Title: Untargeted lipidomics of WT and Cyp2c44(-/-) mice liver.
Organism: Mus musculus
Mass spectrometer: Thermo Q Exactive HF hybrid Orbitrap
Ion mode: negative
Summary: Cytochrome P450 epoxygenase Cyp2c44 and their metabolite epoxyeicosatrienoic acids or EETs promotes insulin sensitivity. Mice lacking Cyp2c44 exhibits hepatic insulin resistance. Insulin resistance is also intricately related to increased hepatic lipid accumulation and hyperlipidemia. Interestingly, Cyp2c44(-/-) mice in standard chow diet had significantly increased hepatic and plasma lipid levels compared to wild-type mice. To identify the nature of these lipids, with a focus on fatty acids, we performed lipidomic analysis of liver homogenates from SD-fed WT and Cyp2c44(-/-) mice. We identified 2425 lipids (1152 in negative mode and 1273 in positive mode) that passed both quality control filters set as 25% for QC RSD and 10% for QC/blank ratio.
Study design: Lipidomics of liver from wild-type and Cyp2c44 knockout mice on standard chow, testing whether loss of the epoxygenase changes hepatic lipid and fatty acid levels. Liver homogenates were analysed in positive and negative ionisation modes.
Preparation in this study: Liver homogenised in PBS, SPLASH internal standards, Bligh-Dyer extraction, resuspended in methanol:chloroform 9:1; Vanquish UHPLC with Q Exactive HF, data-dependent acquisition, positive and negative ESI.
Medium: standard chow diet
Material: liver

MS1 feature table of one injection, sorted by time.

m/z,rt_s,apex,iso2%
387.2035,89,1.3e6,-
245.1033,89,1.3e6,-
303.1457,89,1.2e6,-
229.1084,89,1.1e6,-
255.0878,89,1.1e6,-
305.1250,89,1.1e6,-
333.1203,89,1.1e6,-
371.1356,89,1.1e6,-
285.0986,89,1.0e6,-
345.1200,89,9.7e5,-
243.0876,89,8.9e5,-
387.1306,89,8.7e5,-
357.1202,89,8.7e5,-
305.1614,89,8.6e5,-
301.0938,89,8.0e5,-
233.1033,89,7.5e5,-
241.0723,89,6.8e5,-
225.0772,89,6.7e5,-
271.0827,89,6.6e5,-
213.0774,89,6.6e5,-
327.1096,89,6.4e5,-
413.1460,89,6.0e5,-
333.1928,89,5.9e5,-
371.0970,89,5.8e5,-
311.1151,89,5.7e5,-
343.1043,89,5.6e5,-
291.0647,89,5.5e5,-
295.1197,89,5.5e5,-
421.1726,89,5.4e5,-
512.2699,89,5.3e5,-
407.1570,89,4.9e5,-
461.1674,89,4.9e5,-
313.0942,89,4.5e5,-
421.2455,89,4.3e5,-
247.1190,89,4.3e5,-
205.1084,89,4.0e5,-
351.0861,89,4.0e5,-
379.1624,89,3.8e5,-
253.0510,89,3.6e5,-
369.1199,89,3.4e5,-
363.1309,89,3.2e5,-
423.1874,89,3.1e5,-
415.1254,89,2.7e5,-
333.1564,91,1.7e6,-
447.1882,91,1.6e6,-
347.1720,91,1.6e6,-
359.1359,91,1.6e6,-
445.2089,91,1.6e6,-
391.1626,91,1.5e6,-
327.1458,91,1.5e6,-
429.1774,91,1.5e6,-
405.1780,91,1.5e6,-
371.1720,91,1.4e6,-
363.1673,91,1.4e6,-
335.1360,91,1.3e6,-
285.1349,91,1.3e6,-
415.1621,91,1.3e6,-
377.1468,91,1.2e6,-
433.2449,91,1.2e6,-
449.2403,91,1.2e6,-
385.1514,91,1.1e6,-
449.2044,91,1.1e6,-
331.1772,91,1.1e6,-
459.1881,91,1.1e6,-
349.1516,91,1.1e6,-
433.1729,91,1.1e6,-
385.1878,91,1.1e6,-
489.1992,91,1.1e6,-
407.1938,91,1.1e6,-
287.1506,91,1.1e6,-
253.1085,91,1.0e6,-
505.2307,91,1.0e6,-
445.1724,91,1.0e6,-
421.2096,91,1.0e6,-
297.0991,91,9.8e5,-
491.2146,91,9.5e5,-
401.1462,91,9.5e5,-
393.1786,91,9.2e5,-
243.1240,91,9.0e5,-
431.1569,91,8.8e5,-
503.2147,91,8.8e5,-
471.1873,91,8.2e5,-
317.1976,91,8.2e5,-
485.2028,91,8.0e5,-
445.2452,91,7.7e5,-
561.2549,91,7.7e5,-
465.2350,91,7.6e5,-
341.1251,91,7.6e5,-
349.1875,91,7.3e5,-
259.1553,91,7.2e5,-
325.1303,91,7.1e5,-
389.2193,91,7.1e5,-
515.2139,91,6.9e5,-
501.1986,91,6.9e5,-
475.1829,91,6.7e5,-
427.1614,91,6.5e5,-
463.2562,91,6.4e5,-
457.1720,91,6.3e5,-
420.1972,91,6.2e5,-
419.1580,91,6.2e5,-
429.1402,91,5.9e5,-
211.0980,91,5.8e5,-
498.2909,91,5.6e5,-
479.2147,91,5.6e5,-
533.2253,91,5.5e5,-
379.1985,91,5.5e5,-
582.2715,91,5.4e5,-
417.1422,91,5.3e5,-
267.1241,91,5.1e5,-
319.1769,91,5.1e5,-
407.2297,91,5.0e5,-
471.2413,91,5.0e5,-
397.1507,91,5.0e5,-
237.0772,91,4.9e5,-
371.2083,91,4.9e5,-
437.2036,91,4.6e5,-
411.1665,91,4.6e5,-
385.1135,91,4.5e5,-
291.1455,91,4.5e5,-
231.1241,91,4.5e5,-
383.1354,91,4.5e5,-
321.1562,91,4.4e5,-
434.2126,91,4.3e5,-
473.1668,91,4.3e5,-
557.2228,91,4.2e5,-
463.1836,91,4.1e5,-
391.2348,91,4.1e5,-
519.2093,91,4.0e5,-
495.2456,91,4.0e5,-
469.1707,91,3.9e5,-
379.1170,91,3.9e5,-
399.1299,91,3.8e5,-
462.2078,91,3.6e5,-
447.2611,91,3.6e5,-
507.2082,91,3.6e5,-
353.1245,91,3.5e5,-
261.1345,91,3.5e5,-
379.2345,91,3.5e5,-
321.1924,91,3.5e5,-
495.2814,91,3.4e5,-
267.0876,91,3.4e5,-
309.1354,91,3.4e5,-
499.1816,91,3.3e5,-
483.1856,91,3.3e5,-
209.0823,91,3.3e5,-
503.1779,91,3.2e5,-
300.1179,91,3.2e5,-
517.1939,91,3.2e5,-
279.1244,91,3.1e5,-
459.1514,91,3.1e5,-
367.1408,91,3.0e5,-
465.1985,91,2.9e5,-
425.1443,91,2.7e5,-
565.3234,91,2.7e5,-
435.1884,92,1.7e6,-
415.1984,92,1.6e6,-
215.0926,92,1.6e6,-
477.2350,92,1.5e6,-
489.2349,92,1.4e6,-
473.2034,92,1.4e6,-
361.1877,92,1.3e6,-
487.1826,92,1.3e6,-
461.2404,92,1.3e6,-
457.2089,92,1.3e6,-
443.1931,92,1.2e6,-
487.2189,92,1.2e6,-
429.2138,92,1.2e6,-
363.2034,92,1.2e6,-
399.1668,92,1.2e6,-
405.2140,92,1.0e6,-
493.2301,92,1.0e6,-
297.1352,92,1.0e6,-
531.2451,92,9.9e5,-
533.2618,92,9.8e5,-
413.1826,92,9.8e5,-
269.1034,92,9.4e5,-
519.2458,92,9.3e5,-
491.2509,92,8.6e5,-
355.1412,92,8.5e5,-
339.1458,92,8.4e5,-
365.1825,92,8.4e5,-
357.1928,92,8.4e5,-
529.2289,92,8.2e5,-
369.1564,92,8.2e5,-
475.2555,92,8.0e5,-
499.2187,92,7.8e5,-
477.1990,92,7.5e5,-
547.2407,92,7.3e5,-
427.1982,92,7.3e5,-
547.2928,92,7.1e5,-
507.2457,92,6.7e5,-
261.0982,92,6.7e5,-
479.2509,92,6.6e5,-
443.1561,92,6.5e5,-
575.2710,92,6.3e5,-
257.1398,92,6.2e5,-
573.2546,92,6.0e5,-
507.2815,92,5.9e5,-
321.0753,92,5.9e5,-
441.1770,92,5.8e5,-
559.2390,92,5.8e5,-
469.2070,92,5.7e5,-
437.2401,92,5.7e5,-
383.1721,92,5.5e5,-
293.0804,92,5.5e5,-
577.2870,92,5.4e5,-
605.2818,92,5.3e5,-
335.1721,92,5.3e5,-
545.2246,92,5.3e5,-
563.2705,92,5.3e5,-
311.1511,92,5.2e5,-
551.2719,92,5.0e5,-
313.1667,92,5.0e5,-
535.2409,92,5.0e5,-
571.2384,92,4.6e5,-
531.2098,92,4.5e5,-
277.1299,92,4.5e5,-
429.2308,92,4.3e5,-
541.2281,92,4.3e5,-
509.2603,92,4.2e5,-
371.1886,92,4.2e5,-
607.2978,92,4.1e5,-
555.2432,92,4.1e5,-
527.2124,92,4.0e5,-
451.2198,92,3.9e5,-
589.2497,92,3.9e5,-
425.1825,92,3.9e5,-
496.2741,92,3.8e5,-
585.2538,92,3.8e5,-
229.0720,92,3.8e5,-
543.2086,92,3.8e5,-
483.2423,92,3.7e5,-
485.1660,92,3.6e5,-
245.1396,92,3.6e5,-
203.0928,92,3.5e5,-
513.1973,92,3.5e5,-
521.2234,92,3.5e5,-
375.2393,92,3.4e5,-
529.1938,92,3.4e5,-
455.2466,92,3.4e5,-
577.2499,92,3.4e5,-
601.2493,92,3.3e5,-
441.1397,92,3.3e5,-
293.1250,92,3.3e5,-
337.1303,92,3.0e5,-
647.2930,92,3.0e5,-
587.2341,92,3.0e5,-
497.2015,92,2.9e5,-
523.2373,92,2.9e5,-
323.0907,92,2.9e5,-
237.1136,92,2.8e5,-
471.1500,92,2.7e5,-
521.2958,92,2.7e5,-
579.2648,92,2.6e5,-
235.0978,92,2.6e5,-
635.2931,92,2.6e5,-
561.2183,92,2.5e5,-
633.2766,92,2.4e5,-
281.1017,93,1.6e6,-
471.2241,93,1.6e6,-
435.2247,93,1.2e6,-
463.2199,93,1.2e6,-
419.2298,93,1.1e6,-
455.1929,93,1.1e6,-
515.2503,93,1.1e6,-
503.2506,93,1.1e6,-
501.2347,93,1.1e6,-
545.2596,93,1.0e6,-
517.2298,93,9.3e5,-
517.2656,93,8.9e5,-
559.2753,93,8.5e5,-
549.2565,93,8.3e5,-
487.2555,93,8.1e5,-
543.2442,93,8.0e5,-
531.2810,93,7.7e5,-
557.2590,93,7.0e5,-
535.2772,93,6.8e5,-
513.2333,93,6.7e5,-
587.2703,93,6.0e5,-
255.1242,93,6.0e5,-
527.2494,93,5.6e5,-
605.3180,93,5.2e5,-
501.2704,93,5.1e5,-
269.1399,93,4.9e5,-
617.2812,93,4.9e5,-
619.2973,93,4.9e5,-
617.3183,93,4.8e5,-
307.0962,93,4.6e5,-
523.2761,93,4.5e5,-
615.2655,93,4.3e5,-
483.2241,93,4.2e5,-
647.3288,93,4.2e5,-
591.2661,93,4.1e5,-
481.2290,93,4.0e5,-
533.2953,93,4.0e5,-
645.3138,93,4.0e5,-
599.2690,93,3.7e5,-
649.3447,93,3.7e5,-
583.2758,93,3.6e5,-
511.2178,93,3.4e5,-
575.2345,93,3.3e5,-
537.2918,93,3.2e5,-
557.2966,93,3.2e5,-
593.2818,93,3.1e5,-
689.3399,93,2.9e5,-
333.0754,93,2.9e5,-
303.1822,93,2.8e5,-
409.2086,93,2.6e5,-
539.2702,93,2.4e5,-
529.2653,94,1.2e6,-
297.1139,94,1.1e6,-
485.2397,94,1.0e6,-
341.1614,94,9.5e5,-
587.3074,94,8.2e5,-
269.0459,94,7.3e5,-
603.3023,94,7.2e5,-
543.2811,94,7.0e5,-
585.2909,94,7.0e5,-
561.2916,94,6.7e5,-
573.2911,94,6.6e5,-
541.2652,94,6.6e5,-
589.2862,94,6.5e5,-
571.2751,94,6.5e5,-
519.2813,94,6.2e5,-
575.3075,94,5.9e5,-
615.3013,94,5.7e5,-
351.1218,94,5.5e5,-
499.2554,94,5.5e5,-
547.2759,94,5.3e5,-
545.2969,94,5.1e5,-
301.1666,94,5.1e5,-
591.3027,94,4.9e5,-
631.2973,94,4.5e5,-
549.2912,94,4.3e5,-
603.2654,94,4.2e5,-
589.3238,94,4.1e5,-
599.3068,94,4.0e5,-
577.3234,94,4.0e5,-
633.3132,94,3.8e5,-
613.2847,94,3.7e5,-
601.3238,94,3.6e5,-
659.3292,94,3.5e5,-
631.3325,94,3.5e5,-
629.3177,94,3.4e5,-
619.3339,94,3.4e5,-
621.3140,94,3.2e5,-
643.3330,94,3.2e5,-
675.3242,94,3.1e5,-
663.3238,94,2.9e5,-
565.2492,94,2.8e5,-
601.2855,95,6.8e5,-
377.2191,95,6.5e5,-
355.1773,95,6.4e5,-
423.2245,95,6.3e5,-
289.1663,95,5.6e5,-
393.2144,95,5.6e5,-
225.1136,95,5.1e5,-
345.1926,95,4.8e5,-
513.2705,95,4.2e5,-
629.2815,95,4.2e5,-
511.2371,95,4.0e5,-
607.3340,95,3.9e5,-
661.3445,95,3.8e5,-
503.2858,95,3.8e5,-
393.1327,95,3.5e5,-
439.1976,95,3.4e5,-
591.3394,95,3.3e5,-
509.2227,95,3.3e5,-
563.2341,95,3.3e5,-
432.2332,95,3.2e5,-
593.3187,95,3.2e5,-
643.2977,95,3.1e5,-
335.0909,95,2.9e5,-
649.3083,95,2.5e5,-
347.1872,96,1.1e6,-
299.1509,96,1.1e6,-
473.2398,96,9.6e5,-
493.2662,96,7.4e5,-
397.1876,96,6.3e5,-
491.2865,96,5.6e5,-
415.2347,96,5.5e5,-
229.1448,96,5.3e5,-
441.2138,96,4.7e5,-
353.1619,96,4.6e5,-
227.1293,96,4.5e5,-
451.2562,96,4.1e5,-
473.2760,96,3.7e5,-
499.2737,96,3.6e5,-
565.2863,96,3.4e5,-
281.1400,96,3.3e5,-
567.3019,96,3.2e5,-
430.2177,96,3.1e5,-
520.2476,96,3.0e5,-
271.1555,96,3.0e5,-
661.3087,96,2.9e5,-
521.2614,97,9.3e5,-
393.2295,97,8.8e5,-
443.2295,97,8.0e5,-
477.2711,97,6.8e5,-
435.2609,97,5.1e5,-
